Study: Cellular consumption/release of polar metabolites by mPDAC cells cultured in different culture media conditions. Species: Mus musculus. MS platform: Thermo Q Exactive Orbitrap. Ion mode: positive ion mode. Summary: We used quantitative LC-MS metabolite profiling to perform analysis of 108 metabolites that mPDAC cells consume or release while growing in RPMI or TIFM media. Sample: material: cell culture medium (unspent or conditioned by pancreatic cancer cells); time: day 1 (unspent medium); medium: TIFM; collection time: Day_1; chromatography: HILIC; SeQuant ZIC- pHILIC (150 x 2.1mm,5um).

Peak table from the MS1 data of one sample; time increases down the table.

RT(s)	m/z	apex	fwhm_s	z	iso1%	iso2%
623	98.840	3.1e5	14	-	-	-
623	121.901	3.0e5	13	-	-	-
623	138.025	3.0e5	12	-	-	-
623	167.005	2.9e5	13	-	-	-
623	141.667	2.8e5	11	-	-	-
623	97.534	2.7e5	16	-	-	-
623	437.018	2.7e5	15	-	-	-
623	107.608	2.6e5	13	-	-	-
623	85.222	2.5e5	14	-	-	-
623	98.002	2.5e5	15	-	-	-
623	74.229	2.4e5	8	-	-	-
623	98.836	2.3e5	16	-	-	-
623	109.254	2.2e5	14	-	-	-
623	85.196	2.1e5	13	-	-	-
623	75.805	2.0e5	8	-	-	-
625	159.495	9.1e5	8	-	-	-
625	106.069	8.8e5	13	-	-	-
625	359.149	7.5e5	14	-	-	-
625	204.124	7.1e5	41	-	-	-
625	662.513	5.7e5	16	-	-	-
625	159.552	5.1e5	15	-	-	-
625	159.433	4.4e5	15	-	-	-
625	753.783	4.3e5	14	-	-	-
625	131.034	3.9e5	14	-	-	-
625	256.782	3.8e5	14	-	-	-
625	245.196	3.8e5	18	-	-	-
625	264.963	3.7e5	14	-	-	-
625	116.004	3.6e5	12	-	-	-
625	197.555	3.5e5	18	-	-	-
625	85.223	3.4e5	5	-	-	-
625	287.220	3.4e5	14	-	-	-
625	90.042	3.4e5	12	-	-	-
625	98.811	3.3e5	14	-	-	-
625	173.116	3.2e5	15	-	-	-
625	71.073	3.1e5	12	-	-	-
625	146.712	3.1e5	12	-	-	-
625	79.115	2.9e5	14	-	-	-
625	117.451	2.9e5	15	-	-	-
625	99.431	2.8e5	18	-	-	-
625	169.843	2.7e5	7	-	-	-
625	340.897	2.6e5	9	-	-	-
625	73.611	2.6e5	15	-	-	-
625	123.886	2.5e5	12	-	-	-
625	82.647	2.5e5	19	-	-	-
625	86.032	2.3e5	20	-	-	-
625	74.233	2.2e5	18	-	-	-
625	74.540	2.2e5	8	-	-	-
626	349.130	7.0e5	11	-	-	-
626	166.027	5.6e5	16	-	-	-
626	176.056	5.0e5	13	-	-	-
626	365.190	4.5e5	13	-	-	-
626	506.437	4.0e5	8	-	-	-
626	216.327	3.8e5	13	-	-	-
626	358.126	3.6e5	11	-	-	-
626	104.427	3.3e5	14	-	-	-
626	155.739	2.9e5	18	-	-	-
626	89.217	2.8e5	15	-	-	-
626	341.047	2.7e5	13	-	-	-
626	96.145	2.6e5	13	-	-	-
626	80.974	2.6e5	8	-	-	-
626	176.483	2.3e5	19	-	-	-
626	74.852	2.3e5	16	-	-	-
627	424.033	9.3e5	5	-	-	-
627	553.837	5.8e5	7	-	-	-
627	263.050	5.6e5	14	-	-	-
627	138.058	5.3e5	9	-	-	-
627	523.471	4.5e5	11	-	-	-
627	294.448	4.4e5	15	-	-	-
627	92.482	4.4e5	15	-	-	-
627	70.065	3.7e5	9	-	-	-
627	168.776	3.7e5	15	-	-	-
627	384.584	3.4e5	18	-	-	-
627	164.093	3.2e5	9	-	-	-
627	411.564	2.8e5	19	-	-	-
627	98.833	2.6e5	6	-	-	-
627	119.963	2.4e5	11	-	-	-
628	149.058	8.6e5	11	-	-	-
628	184.009	5.8e5	11	-	-	-
628	184.127	4.8e5	7	-	-	-
628	205.905	3.8e5	6	-	-	-
628	586.854	3.6e5	19	-	-	-
628	136.105	3.2e5	16	-	-	-
628	74.227	2.2e5	9	-	-	-
629	153.084	9.3e5	8	-	-	-
629	351.199	7.0e5	9	-	-	-
629	235.022	2.8e5	5	-	-	-
629	283.123	2.5e5	18	-	-	-
631	204.105	7.3e5	15	-	-	-
631	154.075	5.4e5	15	-	-	-
631	159.489	5.4e5	18	-	-	-
631	206.124	3.7e5	8	-	-	-
631	133.098	3.6e5	13	-	-	-
631	214.100	2.4e5	17	-	-	-
632	148.044	3.1e5	9	-	-	-
632	74.079	3.0e5	8	-	-	-
633	113.071	7.8e5	21	-	-	-
633	116.071	4.1e5	24	-	-	-
633	212.140	2.3e5	15	-	-	-
633	191.111	1.8e5	14	-	-	-
633	184.059	1.8e5	6	-	-	-
633	285.120	1.6e5	11	-	-	-
634	296.157	3.6e5	15	-	-	-
634	242.136	3.2e5	13	-	-	-
634	193.134	1.7e5	22	-	-	-
634	185.129	1.5e5	11	-	-	-
635	438.071	3.1e5	11	-	-	-
635	148.097	2.9e5	45	-	-	-
635	296.213	2.7e5	12	-	-	-
635	165.114	2.4e5	15	-	-	-
635	132.102	1.7e5	15	-	-	-
635	169.986	1.4e5	6	-	-	-
635	257.150	1.2e5	9	-	-	-
636	178.009	4.7e5	12	-	-	-
636	162.613	3.7e5	8	-	-	-
636	90.092	3.4e5	31	-	-	-
636	432.239	3.2e5	102	-	-	-
636	74.024	2.3e5	15	-	-	-
636	178.123	1.8e5	19	-	-	-
636	150.113	1.3e5	6	-	-	-
636	123.056	1.1e5	6	-	-	-
638	182.023	6.4e5	11	-	-	-
638	91.050	4.8e5	12	-	-	-
638	120.048	4.4e5	11	-	-	-
638	185.093	2.7e5	24	-	-	-
638	76.031	2.2e5	9	-	-	-
638	139.018	1.6e5	17	-	-	-
638	195.089	1.4e5	13	-	-	-
638	139.056	1.4e5	6	-	-	-
638	88.810	8.4e4	11	-	-	-
639	137.055	8.1e5	12	-	-	-
639	150.086	4.7e5	12	-	-	-
639	88.040	3.9e5	15	-	-	-
639	140.063	3.2e5	12	-	-	-
639	175.072	3.0e5	9	-	-	-
639	116.035	2.7e5	11	-	-	-
639	129.076	2.0e5	12	-	-	-
639	157.061	1.9e5	8	-	-	-
639	259.114	1.5e5	13	-	-	-
639	160.097	1.4e5	8	-	-	-
640	179.085	4.1e5	11	-	-	-
640	290.137	2.6e5	19	-	-	-
640	337.042	2.4e5	6	-	-	-
640	161.075	1.9e5	9	-	-	-
641	355.369	3.2e5	314	-	-	-
641	274.275	2.1e5	12	-	-	-
641	167.093	2.0e5	13	-	-	-
641	271.359	1.2e5	6	-	-	-
642	76.076	2.3e5	15	-	-	-
644	125.071	3.1e5	200	-	-	-
644	315.159	2.1e5	19	-	-	-
644	400.245	1.8e5	14	-	-	-
644	168.139	1.8e5	18	-	-	-
644	489.116	1.1e5	6	-	-	-
645	192.033	2.9e5	9	-	-	-
645	216.015	2.7e5	17	-	-	-
645	325.171	2.1e5	7	-	-	-
645	92.482	1.5e5	13	-	-	-
646	255.147	9.6e5	13	-	-	-
646	234.078	7.9e5	19	-	-	-
646	300.188	7.9e5	9	-	-	-
646	321.151	5.5e5	15	-	-	-
646	79.029	2.5e5	61	-	-	-
646	178.092	2.2e5	15	-	-	-
646	753.832	1.9e5	8	-	-	-
646	98.827	1.8e5	11	-	-	-
646	103.062	1.7e5	15	-	-	-
646	73.610	1.1e5	26	-	-	-
646	74.242	9.7e4	27	-	-	-
647	234.026	9.2e5	15	-	-	-
647	104.094	8.0e5	23	-	-	-
647	104.079	7.3e5	5	-	-	-
647	159.494	5.0e5	18	-	-	-
647	285.169	4.9e5	13	-	-	-
647	112.157	4.4e5	17	-	-	-
647	423.080	4.1e5	7	-	-	-
647	283.154	3.7e5	11	-	-	-
647	113.168	3.6e5	11	-	-	-
647	180.160	2.6e5	250	-	-	-
647	159.434	2.4e5	9	-	-	-
647	312.003	2.1e5	17	-	-	-
647	137.046	2.0e5	19	-	-	-
647	298.053	1.8e5	21	-	-	-
647	213.090	1.7e5	14	-	-	-
647	146.713	1.7e5	21	-	-	-
647	158.611	1.6e5	26	-	-	-
647	258.139	1.4e5	11	-	-	-
648	148.114	3.3e5	19	-	-	-
648	662.505	2.6e5	19	-	-	-
648	445.062	2.4e5	13	-	-	-
648	625.116	2.4e5	19	-	-	-
648	865.302	2.3e5	31	-	-	-
648	608.090	2.2e5	18	-	-	-
648	250.891	2.0e5	21	-	-	-
648	341.017	1.9e5	12	-	-	-
648	271.384	1.9e5	6	-	-	-
648	197.556	1.7e5	30	-	-	-
648	192.272	1.7e5	25	-	-	-
648	232.649	1.6e5	20	-	-	-
648	360.175	1.5e5	27	-	-	-
648	136.043	1.4e5	13	-	-	-
